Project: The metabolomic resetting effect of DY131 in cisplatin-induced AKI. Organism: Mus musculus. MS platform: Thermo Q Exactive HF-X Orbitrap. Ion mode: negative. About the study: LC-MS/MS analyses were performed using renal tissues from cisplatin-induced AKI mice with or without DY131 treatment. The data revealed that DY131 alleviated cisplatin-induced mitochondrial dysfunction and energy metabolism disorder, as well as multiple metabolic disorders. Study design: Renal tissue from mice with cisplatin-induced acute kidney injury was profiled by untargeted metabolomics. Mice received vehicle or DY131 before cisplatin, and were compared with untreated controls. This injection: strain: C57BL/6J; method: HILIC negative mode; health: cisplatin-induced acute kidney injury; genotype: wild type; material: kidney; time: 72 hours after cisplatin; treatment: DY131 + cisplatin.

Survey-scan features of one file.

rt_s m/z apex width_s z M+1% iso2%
498 114.018 4.8e4 8 - - -
498 378.012 3.0e4 8 - - -
498 125.034 3.0e4 55 - - -
498 475.989 2.5e4 5 - - -
498 164.071 2.1e4 17 - - -
498 659.055 1.4e4 7 - - -
499 317.182 4.5e4 5 - - -
499 269.212 1.8e4 9 - - -
500 336.062 6.6e4 4 - - -
500 256.236 3.2e4 58 - - -
500 250.145 2.0e4 53 - - -
501 259.022 2.3e5 7 - - -
501 579.027 2.1e5 4 - - -
502 217.943 1.3e5 3 - - -
502 184.984 2.1e5 6 - - -
502 376.030 7.3e4 4 - - -
502 460.049 4.0e4 3 - - -
503 383.997 2.1e5 4 - - -
503 406.542 5.9e4 4 - - -
503 170.045 9.1e3 11 - - -
504 370.967 1.0e5 5 - - -
504 314.028 6.4e4 4 - - -
504 387.117 2.7e4 5 - - -
505 414.846 1.4e4 6 - - -
506 264.952 4.3e4 4 - - -
506 226.995 4.0e4 7 - - -
506 173.081 3.1e4 6 - - -
506 197.894 1.7e4 7 - - -
506 159.964 1.2e4 16 - - -
506 442.052 1.2e4 7 - - -
507 114.055 5.0e4 14 - - -
507 92.024 2.2e4 73 - - -
507 86.024 1.5e4 9 - - -
507 303.232 1.4e4 9 - - -
508 547.999 6.0e4 4 - - -
508 273.496 4.2e4 4 - - -
508 248.973 1.8e4 10 - - -
508 269.212 1.3e4 10 - - -
509 314.880 2.7e4 7 - - -
509 275.017 2.4e4 6 - - -
510 312.919 3.5e4 9 - - -
510 268.972 2.0e4 8 - - -
510 212.980 1.8e4 16 - - -
511 353.002 5.0e4 4 - - -
511 146.024 3.2e4 30 - - -
511 245.086 2.7e4 7 - - -
511 104.034 1.5e4 17 - - -
511 106.040 1.1e4 8 - - -
512 258.985 1.8e5 5 - - -
512 377.014 4.9e4 4 - - -
512 218.006 1.9e4 27 - - -
512 412.883 1.5e4 14 - - -
512 346.055 1.1e4 7 - - -
515 201.135 1.5e4 7 - - -
516 563.994 5.4e4 4 - - -
516 426.022 4.3e4 10 - - -
516 173.081 3.1e4 10 - - -
516 455.995 2.1e4 7 - - -
516 164.071 1.9e4 26 - - -
516 242.990 1.7e4 8 - - -
517 400.028 5.5e4 4 - - -
517 159.065 3.3e4 118 - - -
517 108.044 1.5e4 12 - - -
517 414.846 1.1e4 5 - - -
518 241.059 3.9e4 22 - - -
518 134.893 2.7e4 15 - - -
518 197.894 2.1e4 17 - - -
518 330.000 1.2e4 10 - - -
519 186.112 1.5e4 22 - - -
519 348.902 1.2e4 12 - - -
520 114.018 4.7e4 21 - - -
521 196.894 1.8e5 34 - - -
521 186.964 1.0e5 48 - - -
521 336.887 2.6e4 54 - - -
521 292.923 1.7e4 14 - - -
521 394.846 9.9e3 8 - - -
522 334.879 4.6e4 29 - - -
522 312.855 2.4e4 21 - - -
522 311.856 1.2e4 10 - - -
523 274.872 5.1e4 24 - - -
523 264.942 1.3e4 6 - - -
524 254.913 1.7e5 45 - - -
524 236.902 6.9e4 35 - - -
524 314.879 6.2e4 38 - - -
524 210.972 5.5e4 40 - - -
524 429.018 3.3e4 4 - - -
524 102.018 3.2e4 153 - - -
524 296.869 2.0e4 18 - - -
524 276.895 1.3e4 11 - - -
525 209.975 1.8e4 18 - - -
528 352.849 1.5e4 10 - - -
528 339.199 1.1e4 5 - - -
529 270.939 5.1e4 31 - - -
529 330.996 5.0e4 43 - - -
529 114.055 4.2e4 5 - - -
529 269.942 2.0e4 26 - - -
529 271.081 1.7e4 8 - - -
530 131.081 1.4e5 5 - - -
530 145.049 3.5e4 50 - - -
530 159.964 1.7e4 12 - - -
